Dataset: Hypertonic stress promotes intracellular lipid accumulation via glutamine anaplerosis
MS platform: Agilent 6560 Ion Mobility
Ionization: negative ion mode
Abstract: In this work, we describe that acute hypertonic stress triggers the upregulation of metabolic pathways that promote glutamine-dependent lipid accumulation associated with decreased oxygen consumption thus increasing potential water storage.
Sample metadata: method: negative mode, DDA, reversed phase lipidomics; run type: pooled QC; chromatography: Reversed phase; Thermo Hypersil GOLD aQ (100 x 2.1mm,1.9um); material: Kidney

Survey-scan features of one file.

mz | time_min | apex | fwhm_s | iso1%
401.0057 | 15.81 | 3.5e3 | 5 | -
393.0046 | 15.81 | 3.5e3 | 12 | -
983.7320 | 15.83 | 7.2e3 | 10 | -
465.0145 | 15.83 | 4.7e3 | 13 | -
323.0093 | 15.83 | 4.2e3 | 39 | -
952.7371 | 15.83 | 4.1e3 | 10 | 69
665.0441 | 15.83 | 4.0e3 | 5 | -
355.0147 | 15.83 | 4.0e3 | 25 | -
633.0322 | 15.83 | 4.0e3 | 60 | -
599.0228 | 15.83 | 3.4e3 | 30 | -
437.0123 | 15.83 | 3.3e3 | 9 | -
1191.7814 | 15.84 | 9.9e3 | 19 | 70
1035.7639 | 15.84 | 5.7e3 | 12 | 84
1166.7683 | 15.84 | 4.8e3 | 19 | -
595.0229 | 15.84 | 4.0e3 | 25 | -
339.0091 | 15.84 | 3.6e3 | 17 | -
479.0179 | 15.84 | 3.5e3 | 24 | -
391.0060 | 15.84 | 3.5e3 | 36 | -
775.0437 | 15.84 | 3.3e3 | 54 | -
421.0094 | 15.84 | 3.3e3 | 10 | -
373.0101 | 15.85 | 4.4e3 | 45 | -
471.0143 | 15.85 | 3.6e3 | 12 | -
481.0143 | 15.85 | 3.6e3 | 11 | -
523.0226 | 15.85 | 3.5e3 | 31 | -
627.0331 | 15.85 | 3.4e3 | 28 | -
273.1339 | 15.85 | 3.3e3 | 22 | -
896.6747 | 15.87 | 8.9e3 | 22 | 66
817.7975 | 15.87 | 4.8e3 | 33 | -
926.7140 | 15.87 | 4.2e3 | 9 | -
577.0303 | 15.87 | 4.0e3 | 16 | -
964.7018 | 15.87 | 4.0e3 | 10 | 66
619.0310 | 15.87 | 3.8e3 | 44 | -
317.0018 | 15.87 | 3.7e3 | 26 | -
325.1850 | 15.87 | 3.7e3 | 20 | -
549.0253 | 15.87 | 3.6e3 | 23 | -
457.0132 | 15.87 | 3.6e3 | 30 | -
525.0267 | 15.87 | 3.4e3 | 8 | -
387.0155 | 15.87 | 3.3e3 | 22 | -
814.6332 | 15.88 | 7.9e3 | 8 | 53
938.6842 | 15.88 | 7.0e3 | 11 | 74
351.0065 | 15.88 | 5.6e3 | 35 | -
1013.7760 | 15.88 | 4.5e3 | 11 | -
629.0308 | 15.88 | 4.3e3 | 36 | -
433.0081 | 15.88 | 4.3e3 | 9 | -
733.7256 | 15.88 | 3.8e3 | 13 | -
695.0312 | 15.88 | 3.6e3 | 9 | -
611.0324 | 15.88 | 3.6e3 | 13 | -
675.0358 | 15.88 | 3.4e3 | 23 | -
773.0501 | 15.88 | 3.4e3 | 11 | -
677.0368 | 15.88 | 3.4e3 | 20 | -
491.0169 | 15.88 | 3.3e3 | 16 | -
547.0188 | 15.90 | 4.0e3 | 23 | -
785.0425 | 15.90 | 3.7e3 | 16 | -
301.0073 | 15.90 | 3.7e3 | 17 | -
467.0128 | 15.90 | 3.6e3 | 18 | -
717.0424 | 15.90 | 3.4e3 | 36 | -
711.0396 | 15.90 | 3.4e3 | 19 | -
647.0363 | 15.92 | 3.9e3 | 31 | -
701.0405 | 15.92 | 3.3e3 | 31 | -
852.6201 | 15.93 | 5.2e3 | 7 | -
487.0147 | 15.93 | 3.7e3 | 11 | -
417.0122 | 15.93 | 3.6e3 | 40 | -
593.0313 | 15.93 | 3.5e3 | 38 | -
815.0492 | 15.93 | 3.4e3 | 41 | -
380.9995 | 15.95 | 4.0e3 | 24 | -
413.0100 | 15.95 | 3.4e3 | 5 | -
529.0235 | 15.97 | 3.4e3 | 7 | -
940.6909 | 15.97 | 8.4e3 | 14 | 56
989.7764 | 15.97 | 3.7e3 | 13 | -
711.6258 | 15.99 | 8.2e3 | 8 | 56
684.6068 | 15.99 | 1.0e4 | 7 | 47
812.6518 | 16.01 | 9.1e3 | 11 | 63
833.7962 | 16.01 | 8.7e3 | 21 | 57
1496.2963 | 16.01 | 6.7e3 | 5 | 76
794.6260 | 16.01 | 3.3e3 | 8 | -
760.6214 | 16.06 | 6.7e3 | 10 | 54
1601.3259 | 16.06 | 5.1e3 | 8 | 80
800.6702 | 16.06 | 5.0e3 | 21 | -
962.7534 | 16.06 | 4.9e3 | 14 | 61
1648.3191 | 16.06 | 4.5e3 | 11 | 88
1687.3653 | 16.07 | 7.6e3 | 12 | 106
829.7998 | 16.07 | 6.0e3 | 10 | 49
995.6654 | 16.07 | 4.1e3 | 29 | -
851.6635 | 16.08 | 4.6e3 | 21 | -
1030.7835 | 16.09 | 5.1e3 | 11 | 68
799.6695 | 16.10 | 9.1e3 | 18 | -
863.6546 | 16.10 | 5.1e3 | 30 | 43
854.6590 | 16.10 | 3.6e3 | 10 | 58
876.6810 | 16.12 | 7.3e3 | 20 | 59
1543.3797 | 16.12 | 5.3e3 | 5 | 141
884.7166 | 16.13 | 3.5e3 | 5 | -
910.7264 | 16.15 | 3.8e3 | 7 | 52
866.6636 | 16.17 | 5.3e3 | 19 | -
896.6387 | 16.18 | 4.7e3 | 8 | -
822.6502 | 16.19 | 7.2e3 | 21 | -
1643.3385 | 16.19 | 5.1e3 | 6 | 105
577.5925 | 16.19 | 4.1e3 | 26 | -
870.6408 | 16.19 | 3.5e3 | 17 | -
336.9985 | 16.19 | 3.3e3 | 12 | -
330.9974 | 16.21 | 4.2e3 | 13 | -
591.6058 | 16.23 | 3.9e3 | 24 | -
323.0116 | 16.23 | 3.8e3 | 21 | -
761.7606 | 16.24 | 5.0e3 | 18 | -
985.7470 | 16.24 | 3.7e3 | 7 | -
577.0328 | 16.24 | 3.5e3 | 8 | -
383.0107 | 16.24 | 3.5e3 | 13 | -
269.0024 | 16.28 | 4.3e3 | 16 | -
333.0103 | 16.28 | 3.8e3 | 17 | -
298.9943 | 16.28 | 3.7e3 | 11 | -
1063.7946 | 16.28 | 3.4e3 | 11 | 66
423.0067 | 16.29 | 4.2e3 | 13 | -
433.0123 | 16.29 | 3.9e3 | 16 | -
773.7733 | 16.29 | 3.8e3 | 14 | -
887.8414 | 16.31 | 5.3e3 | 22 | 65
280.9962 | 16.31 | 3.8e3 | 8 | -
399.0095 | 16.31 | 3.5e3 | 18 | -
455.0134 | 16.33 | 4.8e3 | 24 | -
355.0149 | 16.33 | 4.0e3 | 23 | -
427.0139 | 16.33 | 3.6e3 | 20 | -
675.0405 | 16.33 | 3.6e3 | 17 | -
517.0178 | 16.33 | 3.4e3 | 7 | -
1014.7870 | 16.34 | 7.5e3 | 14 | 78
435.0115 | 16.34 | 3.4e3 | 25 | -
349.0030 | 16.34 | 3.3e3 | 14 | -
962.7569 | 16.36 | 4.8e3 | 8 | 71
803.7830 | 16.37 | 5.1e3 | 15 | 55
289.0087 | 16.37 | 4.0e3 | 25 | -
369.0047 | 16.37 | 3.5e3 | 9 | -
751.0445 | 16.37 | 3.4e3 | 70 | -
801.0445 | 16.37 | 3.3e3 | 15 | -
353.0063 | 16.39 | 3.4e3 | 11 | -
313.0783 | 16.41 | 9.4e3 | 6 | -
165.0403 | 16.41 | 7.6e3 | 9 | -
845.6511 | 16.41 | 4.3e3 | 6 | -
1617.3984 | 16.41 | 3.9e3 | 4 | 149
254.9871 | 16.41 | 3.8e3 | 21 | -
337.0011 | 16.41 | 3.7e3 | 7 | -
387.0162 | 16.41 | 3.6e3 | 6 | -
477.0208 | 16.41 | 3.6e3 | 24 | -
931.0600 | 16.41 | 3.4e3 | 35 | -
323.0127 | 16.42 | 3.7e3 | 9 | -
301.0040 | 16.42 | 3.6e3 | 14 | -
395.0064 | 16.44 | 4.1e3 | 29 | -
709.0386 | 16.44 | 3.7e3 | 67 | -
357.0055 | 16.44 | 3.7e3 | 29 | -
537.0231 | 16.44 | 3.7e3 | 43 | -
897.0624 | 16.44 | 3.6e3 | 19 | -
519.0228 | 16.44 | 3.6e3 | 17 | -
661.0368 | 16.44 | 3.6e3 | 31 | -
755.0457 | 16.44 | 3.6e3 | 50 | -
176.9979 | 16.44 | 3.6e3 | 73 | -
439.0134 | 16.44 | 3.5e3 | 16 | -
162.9824 | 16.44 | 3.3e3 | 15 | -
787.0457 | 16.44 | 3.3e3 | 52 | -
597.0279 | 16.45 | 4.3e3 | 36 | -
691.0436 | 16.45 | 4.2e3 | 8 | -
419.0139 | 16.45 | 3.9e3 | 13 | -
377.0106 | 16.45 | 3.9e3 | 20 | -
501.0244 | 16.45 | 3.9e3 | 23 | -
471.0220 | 16.45 | 3.6e3 | 11 | -
647.0335 | 16.45 | 3.4e3 | 41 | -
507.0224 | 16.45 | 3.3e3 | 40 | -
369.0001 | 16.47 | 4.0e3 | 6 | -
401.0139 | 16.47 | 3.8e3 | 8 | -
655.0368 | 16.47 | 3.5e3 | 16 | -
769.0472 | 16.47 | 3.4e3 | 30 | -
359.0010 | 16.47 | 3.4e3 | 25 | -
837.0468 | 16.47 | 3.4e3 | 28 | -
531.0225 | 16.49 | 4.1e3 | 14 | -
413.0117 | 16.49 | 4.1e3 | 56 | -
421.0119 | 16.49 | 4.1e3 | 24 | -
527.0229 | 16.49 | 4.0e3 | 48 | -
573.0284 | 16.49 | 3.8e3 | 55 | -
441.0108 | 16.49 | 3.6e3 | 12 | -
247.0001 | 16.49 | 3.4e3 | 46 | -
517.0236 | 16.49 | 3.4e3 | 13 | -
276.9978 | 16.49 | 3.3e3 | 12 | -
812.6524 | 16.50 | 6.2e3 | 7 | 50
559.0255 | 16.50 | 3.9e3 | 41 | -
555.0226 | 16.50 | 3.8e3 | 20 | -
477.0133 | 16.50 | 3.7e3 | 6 | -
499.0193 | 16.50 | 3.7e3 | 29 | -
569.0239 | 16.50 | 3.7e3 | 25 | -
685.0397 | 16.50 | 3.4e3 | 35 | -
875.8415 | 16.52 | 6.1e3 | 14 | 61
469.0204 | 16.52 | 5.0e3 | 80 | -
991.7914 | 16.52 | 4.4e3 | 29 | -
968.7671 | 16.52 | 4.3e3 | 7 | 71
511.0224 | 16.52 | 4.3e3 | 58 | -
236.9969 | 16.52 | 4.2e3 | 37 | -
595.0260 | 16.52 | 3.5e3 | 28 | -
695.0351 | 16.52 | 3.5e3 | 8 | -
707.0429 | 16.52 | 3.4e3 | 29 | -
713.0385 | 16.52 | 3.3e3 | 28 | -
453.0174 | 16.53 | 4.5e3 | 18 | -
483.0195 | 16.53 | 3.7e3 | 7 | -
703.0435 | 16.53 | 3.6e3 | 27 | -
783.0457 | 16.53 | 3.3e3 | 71 | -
1006.7829 | 16.55 | 6.0e3 | 7 | 75
1032.7985 | 16.55 | 5.5e3 | 13 | 75
1011.7694 | 16.55 | 4.4e3 | 6 | -
693.0370 | 16.55 | 3.7e3 | 31 | -
687.0328 | 16.55 | 3.7e3 | 8 | -
430.9994 | 16.55 | 3.6e3 | 12 | -
264.9914 | 16.55 | 3.6e3 | 10 | -
321.0096 | 16.55 | 3.6e3 | 19 | -
613.0304 | 16.55 | 3.5e3 | 30 | -
1037.7864 | 16.56 | 4.5e3 | 7 | 74
607.0341 | 16.56 | 3.7e3 | 33 | -
443.0143 | 16.56 | 3.4e3 | 29 | -
407.0111 | 16.56 | 3.3e3 | 11 | -
305.0204 | 16.56 | 3.3e3 | 8 | -
964.7731 | 16.58 | 1.0e4 | 10 | 61
286.9972 | 16.58 | 4.5e3 | 25 | -
475.0169 | 16.58 | 4.2e3 | 32 | -
565.0256 | 16.58 | 4.1e3 | 13 | -
745.0341 | 16.58 | 3.7e3 | 11 | -
611.0359 | 16.58 | 3.5e3 | 7 | -
387.0119 | 16.58 | 3.3e3 | 11 | -
529.0260 | 16.60 | 4.5e3 | 43 | -
1244.9196 | 16.60 | 4.5e3 | 76 | -
814.6683 | 16.60 | 4.2e3 | 7 | -
1094.9301 | 16.60 | 4.1e3 | 77 | -
677.0325 | 16.60 | 3.7e3 | 6 | -
557.0235 | 16.60 | 3.5e3 | 12 | -
555.0274 | 16.60 | 3.5e3 | 9 | -
939.0585 | 16.60 | 3.4e3 | 74 | -
1065.8094 | 16.61 | 4.6e3 | 11 | 79
401.0070 | 16.61 | 4.6e3 | 47 | -
437.0182 | 16.61 | 4.5e3 | 38 | -
561.0270 | 16.61 | 4.4e3 | 38 | -
767.0467 | 16.61 | 4.0e3 | 17 | -
673.0375 | 16.61 | 3.9e3 | 98 | -
617.0350 | 16.61 | 3.9e3 | 24 | -
639.0349 | 16.61 | 3.6e3 | 28 | -
509.0246 | 16.61 | 3.5e3 | 18 | -
694.9580 | 16.61 | 3.5e3 | 86 | -
429.0198 | 16.61 | 3.5e3 | 7 | -
907.0583 | 16.61 | 3.4e3 | 12 | -
901.0538 | 16.61 | 3.4e3 | 45 | -
743.0413 | 16.61 | 3.3e3 | 26 | -
323.0075 | 16.63 | 4.2e3 | 18 | -
641.0337 | 16.63 | 4.0e3 | 69 | -
417.0130 | 16.63 | 4.0e3 | 52 | -
397.0124 | 16.63 | 3.9e3 | 62 | -
495.0202 | 16.63 | 3.8e3 | 29 | -
593.0319 | 16.63 | 3.8e3 | 49 | -
1194.9232 | 16.63 | 3.6e3 | 118 | -
615.0396 | 16.63 | 3.3e3 | 9 | -
313.0781 | 16.65 | 5.4e3 | 6 | -
966.7848 | 16.65 | 5.0e3 | 16 | 58
1013.7774 | 16.65 | 4.9e3 | 8 | 67
380.9928 | 16.65 | 4.1e3 | 10 | -
507.0197 | 16.65 | 3.8e3 | 21 | -
693.0461 | 16.65 | 3.7e3 | 14 | -
733.0351 | 16.65 | 3.7e3 | 8 | -
567.0225 | 16.65 | 3.7e3 | 50 | -
813.0526 | 16.65 | 3.3e3 | 36 | -
165.0401 | 16.66 | 6.0e3 | 7 | -
1692.4184 | 16.66 | 4.8e3 | 4 | 167
204.9904 | 16.66 | 4.2e3 | 105 | -
1004.7696 | 16.66 | 4.0e3 | 8 | -
463.0161 | 16.66 | 4.0e3 | 38 | -
819.0508 | 16.66 | 3.8e3 | 65 | -
224.9978 | 16.66 | 3.7e3 | 46 | -
595.0289 | 16.66 | 3.6e3 | 21 | -
717.0385 | 16.66 | 3.3e3 | 38 | -
844.6072 | 16.68 | 6.8e3 | 11 | -
405.0125 | 16.68 | 4.9e3 | 7 | -
483.0118 | 16.68 | 4.4e3 | 7 | -
471.0132 | 16.68 | 4.2e3 | 17 | -
865.0531 | 16.68 | 4.2e3 | 138 | -
284.9994 | 16.68 | 4.2e3 | 45 | -
651.0357 | 16.68 | 3.9e3 | 31 | -
187.0000 | 16.68 | 3.7e3 | 8 | -
305.0040 | 16.68 | 3.7e3 | 5 | -
457.0153 | 16.68 | 3.6e3 | 22 | -
345.0003 | 16.68 | 3.5e3 | 17 | -
336.9980 | 16.69 | 4.6e3 | 22 | -
481.0124 | 16.69 | 4.3e3 | 45 | -
244.9871 | 16.69 | 4.1e3 | 6 | -
773.0454 | 16.69 | 4.1e3 | 87 | -
807.0500 | 16.69 | 3.6e3 | 63 | -
325.0026 | 16.69 | 3.6e3 | 29 | -
509.0183 | 16.69 | 3.5e3 | 7 | -
809.0484 | 16.69 | 3.5e3 | 63 | -
194.9889 | 16.71 | 6.8e3 | 65 | -
659.0347 | 16.71 | 4.3e3 | 30 | -
515.0219 | 16.71 | 4.1e3 | 41 | -
525.0245 | 16.71 | 3.8e3 | 54 | -
701.0403 | 16.71 | 3.6e3 | 39 | -
575.0270 | 16.71 | 3.4e3 | 8 | -
741.0422 | 16.71 | 3.4e3 | 90 | -
276.9947 | 16.72 | 4.5e3 | 46 | -
226.9958 | 16.72 | 4.5e3 | 64 | -
579.0191 | 16.72 | 4.1e3 | 9 | -
1016.8015 | 16.72 | 4.0e3 | 35 | 87
669.0371 | 16.72 | 3.8e3 | 32 | -
877.0537 | 16.72 | 3.5e3 | 46 | -
699.0440 | 16.72 | 3.5e3 | 26 | -
1008.7988 | 16.74 | 1.0e4 | 9 | 67
296.9979 | 16.74 | 3.6e3 | 28 | -
817.0485 | 16.74 | 3.6e3 | 82 | -
757.0445 | 16.74 | 3.5e3 | 88 | -
491.0214 | 16.74 | 3.3e3 | 32 | -
831.8153 | 16.76 | 7.4e3 | 12 | 62
645.0241 | 16.76 | 5.0e3 | 16 | -
269.0002 | 16.76 | 4.8e3 | 16 | -
449.0148 | 16.76 | 4.5e3 | 57 | -
599.0303 | 16.76 | 4.1e3 | 42 | -
657.0363 | 16.76 | 3.9e3 | 41 | -
499.0192 | 16.76 | 3.8e3 | 7 | -
689.0367 | 16.76 | 3.8e3 | 38 | -
663.0316 | 16.76 | 3.7e3 | 73 | -
523.0222 | 16.76 | 3.5e3 | 17 | -
851.0592 | 16.76 | 3.4e3 | 5 | -
1050.7721 | 16.76 | 3.4e3 | 6 | -
1095.8396 | 16.76 | 3.3e3 | 4 | -
280.9922 | 16.77 | 5.5e3 | 8 | -
433.0127 | 16.77 | 5.2e3 | 51 | -
515.0173 | 16.77 | 5.0e3 | 28 | -
357.0032 | 16.77 | 4.8e3 | 36 | -
683.0380 | 16.77 | 4.2e3 | 46 | -
723.0393 | 16.77 | 4.2e3 | 55 | -
385.0119 | 16.77 | 4.0e3 | 23 | -
329.0041 | 16.77 | 4.0e3 | 107 | -
645.0355 | 16.77 | 3.9e3 | 8 | -
1144.9270 | 16.77 | 3.7e3 | 73 | -
483.0210 | 16.77 | 3.6e3 | 14 | -
737.0432 | 16.77 | 3.6e3 | 80 | -
369.0042 | 16.79 | 4.6e3 | 11 | -
715.0420 | 16.79 | 4.4e3 | 43 | -
236.9957 | 16.79 | 4.2e3 | 7 | -
379.0066 | 16.79 | 3.9e3 | 11 | -
685.0350 | 16.79 | 3.8e3 | 18 | -
839.0511 | 16.79 | 3.7e3 | 13 | -
667.0373 | 16.79 | 3.5e3 | 57 | -
899.0578 | 16.79 | 3.4e3 | 86 | -
383.0124 | 16.80 | 5.1e3 | 90 | -
1343.9001 | 16.80 | 4.3e3 | 17 | 121
695.0312 | 16.80 | 4.2e3 | 19 | -
651.0333 | 16.80 | 4.2e3 | 73 | -
489.0186 | 16.80 | 4.0e3 | 18 | -
393.0075 | 16.80 | 3.9e3 | 50 | -
445.0112 | 16.80 | 3.8e3 | 36 | -
653.0383 | 16.80 | 3.8e3 | 21 | -
286.9929 | 16.80 | 3.7e3 | 13 | -
649.0363 | 16.80 | 3.7e3 | 81 | -
799.0520 | 16.80 | 3.6e3 | 69 | -
795.0373 | 16.80 | 3.5e3 | 6 | -
829.0521 | 16.80 | 3.4e3 | 71 | -
913.0585 | 16.80 | 3.4e3 | 66 | -
995.0651 | 16.80 | 3.3e3 | 48 | -
319.0022 | 16.82 | 5.3e3 | 76 | -
1369.9159 | 16.82 | 4.8e3 | 16 | 98
537.0206 | 16.82 | 4.6e3 | 27 | -
395.0050 | 16.82 | 4.5e3 | 13 | -
192.9901 | 16.82 | 4.5e3 | 105 | -
601.0298 | 16.82 | 4.2e3 | 37 | -
380.9998 | 16.82 | 4.2e3 | 9 | -
439.0173 | 16.82 | 3.9e3 | 16 | -
257.0035 | 16.82 | 3.7e3 | 40 | -
1294.9161 | 16.82 | 3.7e3 | 72 | -
535.0205 | 16.82 | 3.7e3 | 26 | -
294.9999 | 16.82 | 3.4e3 | 16 | -
409.0087 | 16.82 | 3.4e3 | 7 | -
375.0020 | 16.82 | 3.4e3 | 14 | -
255.0055 | 16.82 | 3.3e3 | 15 | -
347.0096 | 16.82 | 3.3e3 | 15 | -
339.0071 | 16.83 | 5.6e3 | 61 | -
307.0025 | 16.83 | 5.5e3 | 75 | -
323.0092 | 16.83 | 4.9e3 | 30 | -
531.0159 | 16.83 | 4.2e3 | 26 | -
509.0226 | 16.83 | 4.1e3 | 17 | -
447.0204 | 16.83 | 4.0e3 | 32 | -
605.0299 | 16.83 | 3.7e3 | 53 | -
367.0083 | 16.83 | 3.7e3 | 52 | -
621.0376 | 16.83 | 3.7e3 | 38 | -
353.0099 | 16.83 | 3.7e3 | 12 | -
483.0130 | 16.83 | 3.7e3 | 17 | -
763.0395 | 16.83 | 3.6e3 | 35 | -
287.0123 | 16.83 | 3.3e3 | 13 | -
471.0139 | 16.83 | 3.3e3 | 6 | -
363.0087 | 16.85 | 5.0e3 | 100 | -
505.0130 | 16.85 | 4.4e3 | 14 | -
317.0034 | 16.85 | 4.3e3 | 63 | -
619.6392 | 16.85 | 4.2e3 | 29 | -
539.0249 | 16.85 | 3.8e3 | 39 | -
789.0457 | 16.85 | 3.7e3 | 78 | -
162.9821 | 16.85 | 3.6e3 | 11 | -
725.0318 | 16.85 | 3.6e3 | 12 | -
895.0481 | 16.85 | 3.4e3 | 8 | -
535.0262 | 16.85 | 3.4e3 | 11 | -
280.9837 | 16.86 | 4.9e3 | 7 | -
301.0045 | 16.86 | 4.3e3 | 33 | -
298.9988 | 16.86 | 4.2e3 | 12 | -
441.0084 | 16.86 | 4.0e3 | 10 | -
485.0166 | 16.86 | 3.6e3 | 54 | -
349.0047 | 16.86 | 3.4e3 | 11 | -
1395.9289 | 16.88 | 4.3e3 | 31 | -
